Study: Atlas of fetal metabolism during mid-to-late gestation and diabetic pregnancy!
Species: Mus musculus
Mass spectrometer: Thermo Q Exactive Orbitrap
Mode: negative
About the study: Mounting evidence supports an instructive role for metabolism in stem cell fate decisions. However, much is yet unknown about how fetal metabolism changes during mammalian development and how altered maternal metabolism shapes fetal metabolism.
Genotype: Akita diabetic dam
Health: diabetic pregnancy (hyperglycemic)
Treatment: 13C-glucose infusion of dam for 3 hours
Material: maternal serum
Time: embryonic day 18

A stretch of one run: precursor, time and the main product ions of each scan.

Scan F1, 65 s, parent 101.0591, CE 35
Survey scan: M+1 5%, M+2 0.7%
peak_mz,Abund [%]
56.9943,100
60.9915,54
61.9868,10
73.0279,3
99.0410,6
101.0591,87

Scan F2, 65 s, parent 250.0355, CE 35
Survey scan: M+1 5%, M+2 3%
peak_mz,Abund [%]
79.9557,3
166.0527,100

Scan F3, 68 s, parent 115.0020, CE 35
peak_mz,Abund [%]
58.0358,5
68.9941,11
71.0123,100
71.0486,7
115.0020,12

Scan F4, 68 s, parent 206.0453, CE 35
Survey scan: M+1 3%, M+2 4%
peak_mz,Abund [%]
79.9556,7
166.0526,100

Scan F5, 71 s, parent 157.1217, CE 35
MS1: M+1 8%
peak_mz,Abund [%]
70.9376,3
113.0589,13
134.9708,4
138.0302,3
138.9596,4
157.1218,100

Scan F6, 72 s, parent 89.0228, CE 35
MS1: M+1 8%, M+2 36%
peak_mz,Abund [%]
59.0123,5
67.0432,4
73.0100,6
89.0228,100

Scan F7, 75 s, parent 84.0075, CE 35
peak_mz,Abund [%]
52.0237,79
59.8609,91
61.8580,88
62.9798,100
77.2094,93

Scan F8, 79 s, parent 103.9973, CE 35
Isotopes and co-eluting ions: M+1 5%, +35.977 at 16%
peak_mz,Abund [%]
52.6082,3
53.2931,3
59.1715,3
60.0075,100
71.2010,3
77.8927,3
78.5070,4

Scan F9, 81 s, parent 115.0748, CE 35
peak_mz,Abund [%]
59.0123,4
68.9943,6
71.0122,100
71.0486,11
98.0238,4
115.0748,34

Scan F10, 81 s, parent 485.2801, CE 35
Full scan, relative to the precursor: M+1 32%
peak_mz,Abund [%]
53.9185,1
53.9214,5
469.2487,1
485.2802,100

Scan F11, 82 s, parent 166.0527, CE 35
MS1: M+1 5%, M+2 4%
peak_mz,Abund [%]
68.9942,7
79.9557,37
79.9760,1
80.9636,3
166.0527,100

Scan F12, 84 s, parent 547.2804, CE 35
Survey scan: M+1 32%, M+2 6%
peak_mz,Abund [%]
53.9213,5
485.2801,100

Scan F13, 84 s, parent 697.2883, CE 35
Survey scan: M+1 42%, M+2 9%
peak_mz,Abund [%]
60.9916,100
78.9574,3
297.1248,4
367.1667,2

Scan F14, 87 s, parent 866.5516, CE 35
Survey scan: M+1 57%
peak_mz,Abund [%]
78.9574,14
124.9992,15
152.9942,10
168.0415,3
179.0097,3
181.0255,3
255.2316,100
283.2417,6
327.2316,6

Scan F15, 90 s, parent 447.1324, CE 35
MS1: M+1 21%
peak_mz,Abund [%]
78.9574,5
148.9993,4
158.9239,1
179.0097,1
417.1219,1
447.1320,100

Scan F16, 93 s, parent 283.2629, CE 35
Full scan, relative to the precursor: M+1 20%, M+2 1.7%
peak_mz,Abund [%]
283.1424,1
283.1952,1
283.2629,100
283.3156,1

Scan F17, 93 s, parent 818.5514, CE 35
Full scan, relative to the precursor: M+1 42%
peak_mz,Abund [%]
78.9574,16
122.9834,2
124.9992,31
152.9942,8
163.0149,5
179.0098,5
181.0257,3
221.1533,4
255.2316,82
279.2316,100
293.2477,3

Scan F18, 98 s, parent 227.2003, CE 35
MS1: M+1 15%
peak_mz,Abund [%]
227.1032,1
227.1543,1
227.2004,100
227.2362,1
227.2848,1

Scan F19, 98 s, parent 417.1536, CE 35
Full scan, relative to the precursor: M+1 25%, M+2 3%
peak_mz,Abund [%]
91.0537,3
135.0434,100

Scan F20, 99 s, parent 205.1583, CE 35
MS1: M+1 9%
peak_mz,Abund [%]
205.0812,1
205.1270,1
205.1582,100
205.1909,1
205.1970,1
205.2436,1

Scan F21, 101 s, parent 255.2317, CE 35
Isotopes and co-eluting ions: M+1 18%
peak_mz,Abund [%]
255.1385,1
255.1785,1
255.1845,1
255.2316,100

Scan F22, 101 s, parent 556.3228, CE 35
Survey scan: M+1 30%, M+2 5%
peak_mz,Abund [%]
78.9574,39
96.9679,6
110.9836,3
111.9550,5
124.9992,23
136.9991,3
151.0150,3
152.9941,71
163.0147,4
171.0045,3
179.0097,4
180.0175,10
238.0834,3
255.2315,100
409.2339,7
419.2560,2
435.2496,3
464.2756,3

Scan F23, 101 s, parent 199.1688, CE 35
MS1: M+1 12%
peak_mz,Abund [%]
58.9924,2
68.9941,3
79.9555,1
119.0484,5
128.9951,12
129.9983,1
146.9859,2
199.1687,100

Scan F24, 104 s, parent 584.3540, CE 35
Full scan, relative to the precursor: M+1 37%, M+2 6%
peak_mz,Abund [%]
78.9574,40
96.9679,6
110.9836,4
111.9551,6
124.9992,25
136.9991,3
151.0149,3
152.9941,71
163.0148,4
167.0096,2
171.0047,3
179.0099,4
180.0176,10
238.0837,3
283.2629,100
437.2653,6
463.2811,3
492.3072,3

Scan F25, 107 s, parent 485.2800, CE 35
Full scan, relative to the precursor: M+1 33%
peak_mz,Abund [%]
53.9185,1
53.9214,5
469.2490,1
485.2801,100

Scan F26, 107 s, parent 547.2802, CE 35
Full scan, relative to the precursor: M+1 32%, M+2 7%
peak_mz,Abund [%]
53.9213,5
485.2802,100

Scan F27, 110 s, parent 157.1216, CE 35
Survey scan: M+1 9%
peak_mz,Abund [%]
113.0590,1
157.1218,100

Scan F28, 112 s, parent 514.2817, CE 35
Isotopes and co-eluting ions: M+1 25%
peak_mz,Abund [%]
255.2316,1
514.2813,100

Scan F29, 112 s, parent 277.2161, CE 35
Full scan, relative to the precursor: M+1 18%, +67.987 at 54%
peak_mz,Abund [%]
56.0775,6
58.0283,100
59.0122,12
59.0316,8
83.9981,7
147.9656,7
163.9877,7
207.0654,24
219.7472,7
249.2651,8
261.2209,25

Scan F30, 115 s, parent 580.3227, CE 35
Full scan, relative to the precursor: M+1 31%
peak_mz,Abund [%]
78.9574,34
96.9679,5
110.9835,2
111.9550,4
124.9991,17
151.0151,2
152.9941,87
163.0148,3
171.0045,4
179.0097,4
180.0175,6
181.0253,3
221.1535,3
238.0834,3
279.2315,100
293.2477,3
433.2339,5
459.2492,2

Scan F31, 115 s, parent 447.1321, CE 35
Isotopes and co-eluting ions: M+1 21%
peak_mz,Abund [%]
78.9574,5
121.0278,32
135.0434,3
148.9994,4
164.9951,1
165.0176,34
179.0093,1
417.1220,1
447.1320,100

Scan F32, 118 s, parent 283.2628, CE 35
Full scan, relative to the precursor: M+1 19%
peak_mz,Abund [%]
135.0433,1
283.2629,100

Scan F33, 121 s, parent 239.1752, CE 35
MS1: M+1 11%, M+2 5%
peak_mz,Abund [%]
58.0283,4
78.9574,4
91.0488,16
96.9584,4
126.0908,4
160.0387,100
195.1366,2
223.0270,6

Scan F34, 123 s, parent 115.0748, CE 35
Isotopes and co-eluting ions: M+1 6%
peak_mz,Abund [%]
62.5584,2
66.2057,2
71.0125,5
77.1824,3
92.5585,3
93.5140,3
115.0748,100

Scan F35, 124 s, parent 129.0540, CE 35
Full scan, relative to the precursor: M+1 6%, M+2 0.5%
peak_mz,Abund [%]
59.0123,2
85.0643,100
86.0676,3

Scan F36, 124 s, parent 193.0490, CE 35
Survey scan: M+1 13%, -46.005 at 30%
peak_mz,Abund [%]
52.9526,11
78.9575,94
79.9556,27
96.9585,35
140.8841,13
151.0745,31
164.9762,100
181.0005,18

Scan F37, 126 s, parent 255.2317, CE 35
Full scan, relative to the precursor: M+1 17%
peak_mz,Abund [%]
255.1288,1
255.1748,1
255.2316,100
255.3478,1

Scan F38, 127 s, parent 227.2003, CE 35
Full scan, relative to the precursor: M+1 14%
peak_mz,Abund [%]
209.1649,1
227.2003,100

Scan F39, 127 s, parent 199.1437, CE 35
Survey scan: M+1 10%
peak_mz,Abund [%]
119.0486,19
128.9951,5
181.1331,100
182.1367,5
199.1442,2

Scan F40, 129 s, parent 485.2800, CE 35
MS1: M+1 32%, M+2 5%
peak_mz,Abund [%]
53.9184,1
53.9213,5
485.2802,100

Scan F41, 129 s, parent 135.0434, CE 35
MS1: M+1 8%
peak_mz,Abund [%]
91.0537,43
92.0569,2
107.0480,4
108.0200,4
135.0434,100

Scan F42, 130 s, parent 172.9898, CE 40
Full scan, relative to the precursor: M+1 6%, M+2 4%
peak_mz,Abund [%]
79.9557,13
93.0329,100
94.0362,3
172.9897,34

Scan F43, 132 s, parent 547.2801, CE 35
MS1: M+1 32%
peak_mz,Abund [%]
53.9213,5
485.2800,100

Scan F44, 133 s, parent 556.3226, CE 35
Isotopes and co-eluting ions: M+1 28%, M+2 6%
peak_mz,Abund [%]
78.9574,36
96.9679,6
110.9836,3
111.9550,5
124.9991,23
136.9989,3
151.0149,3
152.9941,67
163.0148,5
171.0047,3
179.0098,4
180.0176,10
238.0832,2
255.2315,100
409.2337,6
419.2552,2
435.2495,3
464.2755,4

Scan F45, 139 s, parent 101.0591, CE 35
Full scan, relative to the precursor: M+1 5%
peak_mz,Abund [%]
56.9943,30
60.9916,16
73.0280,1
99.0412,1
101.0591,100

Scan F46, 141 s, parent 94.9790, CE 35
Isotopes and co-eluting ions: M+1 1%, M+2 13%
peak_mz,Abund [%]
76.9684,100
94.9789,76

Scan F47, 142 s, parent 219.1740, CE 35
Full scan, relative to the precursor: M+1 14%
peak_mz,Abund [%]
87.0071,1
111.9996,1
219.1741,100

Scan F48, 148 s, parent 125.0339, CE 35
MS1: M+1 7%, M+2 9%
peak_mz,Abund [%]
59.6165,3
62.5036,2
62.5461,3
81.0330,8
85.3590,3
86.6903,3
97.2797,3
100.1680,3
114.5686,3
119.7277,3
125.0339,100

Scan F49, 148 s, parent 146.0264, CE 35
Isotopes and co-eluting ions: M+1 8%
peak_mz,Abund [%]
72.9915,46
77.9859,37
85.0278,36
87.0071,100
87.0436,68

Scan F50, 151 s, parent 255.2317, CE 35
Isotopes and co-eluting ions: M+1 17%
peak_mz,Abund [%]
255.1172,1
255.1749,1
255.2315,100
255.2755,2

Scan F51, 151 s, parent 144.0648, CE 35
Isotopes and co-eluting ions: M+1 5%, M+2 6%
peak_mz,Abund [%]
59.0122,100
69.9788,37
70.0364,89
72.9917,46
74.0232,49
85.0277,57
87.0070,94
87.0436,77
88.9371,42
119.0483,62
124.9719,43

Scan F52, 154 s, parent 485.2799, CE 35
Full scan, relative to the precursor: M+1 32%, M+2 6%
peak_mz,Abund [%]
53.9183,1
53.9213,5
469.2480,1
485.2800,100

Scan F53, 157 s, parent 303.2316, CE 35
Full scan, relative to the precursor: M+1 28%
peak_mz,Abund [%]
61.9867,100
79.9558,66
80.9635,36
84.0596,28
121.0408,50
223.0588,38
303.2315,36

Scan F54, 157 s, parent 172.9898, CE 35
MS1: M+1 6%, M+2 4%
peak_mz,Abund [%]
79.9557,14
93.0329,100
94.0282,8
94.0363,3
130.0857,3
131.0891,2
154.9457,5
172.9897,61

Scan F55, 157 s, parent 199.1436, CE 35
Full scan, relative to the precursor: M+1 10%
peak_mz,Abund [%]
58.9923,5
68.9941,8
119.0486,7
128.9951,28
141.0235,2
146.9858,4
181.1330,100
182.1362,3
199.1451,3

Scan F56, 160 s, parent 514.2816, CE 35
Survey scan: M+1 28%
peak_mz,Abund [%]
201.1905,6
245.3070,6
454.3680,6
514.2812,100

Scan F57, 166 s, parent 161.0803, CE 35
peak_mz,Abund [%]
52.5965,32
52.7299,33
66.2071,44
67.5179,34
91.2408,55
96.9648,59
101.0226,56
104.6332,44
120.0432,100
141.2618,41
147.4093,46

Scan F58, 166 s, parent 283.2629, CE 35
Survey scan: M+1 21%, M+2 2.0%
peak_mz,Abund [%]
135.0434,1
283.2628,100

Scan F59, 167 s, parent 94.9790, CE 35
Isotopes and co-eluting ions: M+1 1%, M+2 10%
peak_mz,Abund [%]
76.9684,100
94.9789,68

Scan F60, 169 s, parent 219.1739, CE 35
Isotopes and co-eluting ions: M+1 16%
peak_mz,Abund [%]
91.0208,1
219.1741,100

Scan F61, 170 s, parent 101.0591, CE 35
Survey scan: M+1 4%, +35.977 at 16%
peak_mz,Abund [%]
56.9943,49
57.0330,1
60.9916,28
73.0278,2
83.0581,1
87.0272,1
99.0412,3
101.0591,100

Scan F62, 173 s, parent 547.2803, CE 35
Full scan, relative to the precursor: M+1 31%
peak_mz,Abund [%]
53.9213,5
485.2801,100

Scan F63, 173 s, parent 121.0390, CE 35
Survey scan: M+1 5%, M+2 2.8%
peak_mz,Abund [%]
62.0556,10
68.0748,12
93.0328,53
121.0389,100

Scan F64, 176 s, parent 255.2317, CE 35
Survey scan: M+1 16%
peak_mz,Abund [%]
255.0870,1
255.1301,1
255.1740,1
255.2316,100
255.2766,1

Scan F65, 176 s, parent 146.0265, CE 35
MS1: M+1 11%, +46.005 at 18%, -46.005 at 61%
peak_mz,Abund [%]
57.0330,60
59.0121,74
71.0487,91
87.0071,100

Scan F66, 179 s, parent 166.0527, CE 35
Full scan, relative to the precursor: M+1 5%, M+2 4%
peak_mz,Abund [%]
74.9095,8
78.9570,11
81.9515,100
81.9594,20
82.9591,17
96.9584,54
124.0380,9
125.0957,11
150.9868,36
153.0049,17

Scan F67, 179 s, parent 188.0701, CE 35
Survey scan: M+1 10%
peak_mz,Abund [%]
58.0283,4
59.0123,72
74.0231,8
79.9557,32
102.0543,7
108.0438,21
109.0278,100
116.0489,32
142.0643,9
142.0857,2
144.0438,37
144.0800,12
144.1006,3
145.0474,2
146.0808,5
170.0807,4
188.0702,23

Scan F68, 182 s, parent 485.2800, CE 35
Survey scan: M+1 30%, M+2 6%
peak_mz,Abund [%]
53.9185,1
53.9215,5
469.2466,1
485.2801,100

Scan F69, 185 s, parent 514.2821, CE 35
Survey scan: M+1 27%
peak_mz,Abund [%]
105.8517,8
156.0324,8
172.8919,8
245.0596,8
345.7103,8
514.2820,100

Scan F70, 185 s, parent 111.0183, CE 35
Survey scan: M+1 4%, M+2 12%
peak_mz,Abund [%]
63.5838,3
64.6326,3
68.3726,3
81.0445,4
83.0125,6
111.0184,100

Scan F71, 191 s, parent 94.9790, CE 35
peak_mz,Abund [%]
76.9684,100
94.9789,59

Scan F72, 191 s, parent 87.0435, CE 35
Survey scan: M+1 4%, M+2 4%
peak_mz,Abund [%]
87.0073,5
87.0207,2
87.0435,100
87.0643,2

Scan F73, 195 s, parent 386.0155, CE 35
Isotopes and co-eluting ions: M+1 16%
peak_mz,Abund [%]
56.8974,18
79.9557,45
80.9634,30
87.0434,22
124.9900,28
180.9433,68
212.0010,100
230.0615,27
233.0235,25
242.1026,68
368.0071,73

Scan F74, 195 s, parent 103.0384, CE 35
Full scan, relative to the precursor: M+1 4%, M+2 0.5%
peak_mz,Abund [%]
57.0331,46
58.0364,1
60.0076,2
85.0279,4
101.0227,2
103.0384,100
